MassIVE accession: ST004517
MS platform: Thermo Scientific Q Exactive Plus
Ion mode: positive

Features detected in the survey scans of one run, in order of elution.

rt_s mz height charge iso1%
40 288.9554 1.1e6 - -
40 102.5354 1.0e6 - -
40 270.9452 1.0e6 - -
40 395.9596 1.0e6 - -
40 137.0067 1.0e6 - -
40 107.0007 9.6e5 - -
40 355.9442 9.6e5 - -
40 236.9585 9.6e5 - -
40 147.9896 9.5e5 - -
40 269.0107 9.3e5 - -
40 127.0026 9.2e5 - -
40 171.0056 8.9e5 - -
40 114.0217 8.4e5 - -
40 192.0616 8.3e5 - -
40 93.0427 8.3e5 - -
40 356.9807 8.0e5 - -
40 124.4999 8.0e5 - -
40 348.9413 7.8e5 - -
40 302.9359 7.1e5 - -
40 311.9716 7.0e5 - -
40 282.9903 6.0e5 - -
40 120.9807 5.9e5 - -
40 149.5974 5.7e5 - -
40 261.9702 5.4e5 - -
40 130.5219 5.2e5 - -
40 137.0244 5.2e5 - -
40 114.5582 5.1e5 - -
40 97.4242 4.6e5 - -
41 195.6208 3.3e6 - -
41 202.6287 2.2e6 - -
41 149.9528 1.8e6 - -
41 100.5733 1.5e6 - -
41 158.1652 1.4e6 - -
41 153.9484 1.0e6 - -
41 231.1396 9.9e5 - -
41 104.0490 9.7e5 - -
41 190.9792 6.7e5 - -
41 192.9761 5.9e5 - -
41 206.1273 5.4e5 - -
41 98.9753 5.3e5 - -
42 204.1343 1.3e6 - -
42 218.1499 1.0e6 - -
42 97.0283 9.0e5 - -
42 148.1098 4.2e6 - -
42 201.0717 3.5e6 - -
42 161.1284 3.2e6 - -
42 123.0783 2.9e6 - -
42 137.0757 2.8e6 - -
42 114.0730 2.7e6 - -
42 163.1076 1.9e6 - -
42 471.2177 1.7e6 - -
42 166.0711 1.7e6 - -
42 227.1075 1.5e6 - -
42 159.1127 1.5e6 - -
42 82.0653 1.5e6 - -
42 112.0756 1.4e6 - -
42 331.1346 1.4e6 - -
42 191.1387 1.3e6 - -
42 279.1546 1.2e6 - -
42 131.5734 1.2e6 - -
42 217.0852 1.2e6 - -
42 160.0842 1.1e6 - -
42 295.1496 1.1e6 - -
42 121.0683 1.0e6 - -
42 134.0577 1.0e6 - -
42 243.1087 7.8e5 - -
42 285.1190 7.1e5 - -
43 168.0766 2.4e6 - -
43 182.0923 2.3e6 - -
43 182.1022 1.9e6 - -
43 170.0923 1.5e6 - -
43 176.1155 8.6e5 - -
43 224.1320 7.6e5 - -
44 169.0972 4.1e6 - -
44 227.1152 3.7e6 - -
44 86.9086 3.1e6 - -
44 347.1211 2.7e6 - -
44 194.0324 2.4e6 - -
44 152.0705 1.5e6 - -
44 171.0529 1.5e6 - -
45 151.9504 2.5e6 - -
45 114.5889 2.4e6 - -
45 260.1967 2.3e6 - -
45 122.0709 2.0e6 - -
45 92.0705 1.7e6 - -
45 106.0756 1.4e6 - -
45 224.6055 1.0e6 - -
45 138.5812 9.5e5 - -
45 241.0309 3.8e6 - -
45 262.1396 2.3e6 - -
45 145.0971 2.1e6 - -
45 122.5863 2.0e6 - -
45 252.1340 1.4e6 - -
45 466.2141 1.3e6 - -
45 99.5836 1.2e6 - -
45 303.1550 1.1e6 - -
45 303.1660 1.1e6 - -
45 202.1912 1.1e6 - -
45 249.1444 1.0e6 - -
45 243.1451 9.6e5 - -
45 324.1285 8.9e5 - -
45 108.5707 8.8e5 - -
45 337.1712 6.8e5 - -
46 191.0661 3.7e6 - -
46 105.0678 3.6e6 - -
46 259.1399 3.4e6 - -
46 87.0553 3.2e6 - -
46 132.1131 3.1e6 - -
46 224.1128 2.9e6 - -
46 201.9334 2.5e6 - -
46 124.5310 2.3e6 - -
46 107.0531 2.2e6 - -
46 164.1281 1.7e6 - -
46 323.1446 1.5e6 - -
46 276.1552 1.4e6 - -
46 281.0292 1.4e6 - -
46 248.0876 1.3e6 - -
46 201.0538 1.2e6 - -
46 189.0174 1.2e6 - -
46 113.5867 1.2e6 - -
46 238.0920 8.4e5 - -
46 317.1454 8.2e5 - -
46 399.0895 8.0e5 - -
46 192.1228 6.9e5 - -
46 293.1705 6.2e5 - -
46 294.1293 5.9e5 - -
46 308.1337 5.1e5 - -
46 705.1841 5.1e5 - -
47 289.1504 4.2e6 1 12
47 177.1004 4.1e6 - -
47 114.0548 3.9e6 - -
47 85.0478 3.8e6 - -
47 177.0869 2.9e6 - -
47 262.1032 2.8e6 - -
47 186.0162 2.7e6 - -
47 179.1157 2.1e6 - -
47 149.0575 2.0e6 - -
47 208.1179 1.9e6 - -
47 204.0977 1.5e6 - -
47 160.0737 1.5e6 - -
47 98.0600 1.4e6 - -
47 291.1184 1.4e6 - -
47 223.0933 1.3e6 - -
47 198.0856 1.3e6 - -
47 101.0708 1.2e6 - -
47 158.0924 1.1e6 - -
47 234.1083 8.7e5 - -
47 177.1230 8.3e5 - -
47 136.5894 8.2e5 - -
47 210.0971 7.8e5 - -
47 194.1021 7.7e5 - -
47 309.1289 6.8e5 - -
47 288.0745 6.3e5 - -
47 224.1278 5.6e5 - -
47 295.1133 4.8e5 - -
47 198.0969 3.3e6 - -
47 85.0285 2.7e6 - -
47 270.1004 2.6e6 - -
47 132.0654 2.5e6 - -
47 320.1449 2.5e6 - -
47 301.1503 2.1e6 - -
47 310.1492 2.0e6 - -
47 157.0972 1.9e6 - -
47 178.0708 1.7e6 - -
47 252.1076 1.6e6 - -
47 131.5421 1.5e6 - -
47 249.0715 1.4e6 - -
47 249.0454 1.3e6 - -
47 236.1491 1.3e6 - -
47 543.1308 1.1e6 - -
47 273.1555 9.7e5 - -
47 292.1135 9.1e5 - -
47 114.0661 9.0e5 - -
47 183.0509 7.7e5 - -
47 284.0795 7.1e5 - -
48 192.0864 3.5e6 - -
48 221.1130 3.0e6 - -
48 476.1604 2.1e6 - -
48 174.0999 1.6e6 - -
48 438.1711 1.6e6 - -
48 180.0865 1.5e6 - -
48 432.1708 1.4e6 - -
48 187.0711 1.3e6 - -
48 129.0657 1.2e6 - -
48 157.0607 1.2e6 - -
48 343.1233 1.2e6 - -
48 287.1346 9.3e5 - -
48 236.1127 8.9e5 - -
48 462.1815 8.4e5 - -
48 210.0429 6.9e5 - -
48 217.0819 6.6e5 - -
48 188.0664 5.0e5 - -
49 190.1183 4.1e6 - -
49 260.0529 3.8e6 - -
49 384.1496 3.2e6 - -
49 144.0654 2.8e6 - -
49 434.2239 2.7e6 - -
49 360.1496 1.8e6 - -
49 208.6104 1.8e6 - -
49 191.1024 1.7e6 - -
